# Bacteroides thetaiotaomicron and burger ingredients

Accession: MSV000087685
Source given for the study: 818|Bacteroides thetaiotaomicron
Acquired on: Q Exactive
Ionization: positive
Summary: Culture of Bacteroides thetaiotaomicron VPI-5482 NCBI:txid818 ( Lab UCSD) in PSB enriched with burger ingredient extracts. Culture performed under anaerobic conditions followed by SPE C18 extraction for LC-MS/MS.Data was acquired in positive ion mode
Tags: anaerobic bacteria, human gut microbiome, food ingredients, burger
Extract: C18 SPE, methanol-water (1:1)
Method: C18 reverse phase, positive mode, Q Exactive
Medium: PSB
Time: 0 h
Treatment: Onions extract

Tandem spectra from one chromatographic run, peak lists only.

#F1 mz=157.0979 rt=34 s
69.0703:4 72.9374:4 74.9379:19 83.0861:2 92.9481:6 93.0702:2 97.0651:4 111.0923:3 113.9637:10 115.9643:100 116.9717:2 126.9557:5 128.9511:4 132.9585:5 133.9505:3 133.9606:5 133.9747:16 151.9715:5 157.0972:4
